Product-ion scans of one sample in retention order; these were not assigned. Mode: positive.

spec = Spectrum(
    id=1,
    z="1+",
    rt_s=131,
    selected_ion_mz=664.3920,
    mz=np.array([82.0272,128.0311,193.0564,197.0544,209.0888,211.0697,215.0620,227.1020,241.0429,310.1334,347.1909,348.1935,365.2041,366.2031,378.1967,406.2269,434.2244,452.2351]),
    abundance=np.array([20.17,71.68,17.15,20.17,29.05,31.23,21.25,44.95,43.73,30.76,20.50,17.83,100.00,19.07,15.86,17.37,32.89,33.64])
)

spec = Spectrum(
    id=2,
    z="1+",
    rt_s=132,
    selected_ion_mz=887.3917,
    mz=np.array([195.0635,196.0683,213.0736,267.1180,268.1184,281.1013,282.1027,299.1134,353.1533,354.1651,367.1371,368.1388,385.1445,439.1915,453.1686,454.1687,525.2261,539.2030]),
    abundance=np.array([46.63,2.97,14.56,18.24,2.37,100.00,17.92,10.51,7.44,4.21,35.38,10.06,7.23,5.94,14.45,2.73,5.06,2.31])
)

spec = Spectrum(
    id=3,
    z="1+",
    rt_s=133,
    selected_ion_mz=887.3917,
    mz=np.array([109.0234,181.0824,195.0641,196.0652,213.0729,267.1210,281.1003,282.1057,299.1110,353.1531,354.1606,367.1372,368.1431,385.1482,439.1913,453.1706,471.1722,539.2000]),
    abundance=np.array([2.78,3.20,67.24,5.94,6.81,12.19,100.00,12.05,23.03,9.81,2.62,25.34,4.99,7.60,4.44,7.12,3.00,2.85])
)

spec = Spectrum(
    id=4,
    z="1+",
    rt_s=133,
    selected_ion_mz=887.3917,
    mz=np.array([181.0826,195.0620,196.0687,213.0713,267.1222,281.0992,282.1014,283.0976,299.1110,353.1529,367.1348,368.1417,385.1405,439.1922,453.1710,454.1720,539.2004,540.2109]),
    abundance=np.array([2.67,44.70,4.35,10.31,11.72,100.00,15.15,4.84,9.77,12.71,31.76,6.49,8.59,6.35,10.97,2.57,2.85,2.61])
)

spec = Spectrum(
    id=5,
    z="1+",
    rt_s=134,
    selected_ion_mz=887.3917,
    mz=np.array([195.0634,196.0610,213.0739,267.1217,268.1230,281.0989,282.0999,299.1127,300.1183,353.1550,354.1555,367.1362,368.1364,385.1402,439.1952,453.1698,471.1713,539.2078]),
    abundance=np.array([66.31,8.17,18.14,9.19,3.42,100.00,25.51,16.48,4.14,32.28,4.77,29.39,8.83,16.02,12.46,12.39,11.10,3.32])
)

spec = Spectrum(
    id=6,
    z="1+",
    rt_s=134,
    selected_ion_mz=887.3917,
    mz=np.array([109.0237,181.0807,195.0612,196.0589,213.0723,267.1215,268.1325,281.0972,282.1017,299.1084,353.1534,367.1370,439.1971,453.1679,454.1656,471.1809,525.2227,539.2241]),
    abundance=np.array([6.85,5.80,54.30,3.98,14.98,14.07,4.09,100.00,13.67,13.39,20.72,36.47,8.87,10.41,9.97,5.46,5.72,3.36])
)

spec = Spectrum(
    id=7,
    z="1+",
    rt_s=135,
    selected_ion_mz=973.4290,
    mz=np.array([195.0625,196.0690,213.0732,267.1180,281.0997,282.1020,299.1093,353.1549,354.1605,367.1358,368.1358,385.1458,439.1897,453.1724,454.1731,471.1841,525.2328,539.1984]),
    abundance=np.array([51.71,5.66,12.16,12.42,100.00,11.87,15.49,15.91,3.63,47.97,10.09,4.24,13.73,19.04,5.67,5.11,5.43,5.10])
)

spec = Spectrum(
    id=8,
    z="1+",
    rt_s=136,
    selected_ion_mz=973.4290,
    mz=np.array([195.0627,196.0676,213.0741,267.1190,281.1013,282.1035,299.1059,353.1584,367.1376,368.1391,385.1471,439.1880,453.1728,454.1785,455.1710,525.2271,539.2094,611.2588]),
    abundance=np.array([63.92,3.43,6.02,19.85,100.00,15.84,11.00,18.10,55.81,11.20,10.74,12.90,19.07,4.71,3.60,7.58,6.43,5.59])
)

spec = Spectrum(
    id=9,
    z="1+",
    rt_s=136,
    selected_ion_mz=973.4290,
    mz=np.array([195.0631,196.0667,213.0700,267.1189,281.0999,282.1023,299.1149,353.1561,367.1371,368.1358,385.1410,386.1425,439.1934,440.1919,453.1710,454.1711,471.1804,540.2090]),
    abundance=np.array([59.13,7.06,10.47,9.50,100.00,16.05,7.46,13.79,63.18,7.24,10.99,4.51,11.08,4.00,27.76,3.92,9.79,7.01])
)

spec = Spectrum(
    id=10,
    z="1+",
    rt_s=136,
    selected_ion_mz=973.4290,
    mz=np.array([195.0624,196.0652,213.0757,267.1203,281.0998,282.0993,299.1093,300.1140,353.1554,367.1360,368.1372,385.1435,439.1942,453.1766,471.1783,525.2281,539.2112,611.2614]),
    abundance=np.array([56.98,5.81,9.00,6.57,100.00,9.59,13.72,3.76,22.13,60.25,10.14,13.04,6.25,16.17,6.17,4.81,6.60,4.20])
)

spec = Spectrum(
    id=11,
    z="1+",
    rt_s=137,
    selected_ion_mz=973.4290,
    mz=np.array([194.9821,195.9850,212.9833,267.0087,280.9825,281.9848,298.9841,353.0096,354.0137,366.9842,367.9850,384.9842,439.0111,452.9853,453.9885,470.9870,525.0129,538.9805]),
    abundance=np.array([42.09,6.64,12.71,10.57,100.00,16.72,7.37,19.15,4.29,48.36,11.31,9.99,5.59,18.69,7.78,3.82,6.36,7.01])
)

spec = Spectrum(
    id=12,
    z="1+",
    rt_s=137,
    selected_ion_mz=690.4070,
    mz=np.array([82.0245,128.0306,181.0937,211.0737,223.0256,226.1115,227.1006,241.0401,340.1122,340.1391,388.2245,405.2371,406.2364,407.2383,446.2595,447.2627,474.2492,492.2673]),
    abundance=np.array([45.02,41.09,53.27,64.11,43.68,39.77,61.33,77.98,37.28,47.53,36.21,100.00,43.82,40.82,39.53,43.43,73.24,59.81])
)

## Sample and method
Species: Antarctic bacteria
MS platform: Agilent QTOF
Preparation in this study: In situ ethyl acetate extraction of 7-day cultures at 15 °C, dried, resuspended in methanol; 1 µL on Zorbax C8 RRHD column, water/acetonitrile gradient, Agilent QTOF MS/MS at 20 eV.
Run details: medium: YES
Dataset: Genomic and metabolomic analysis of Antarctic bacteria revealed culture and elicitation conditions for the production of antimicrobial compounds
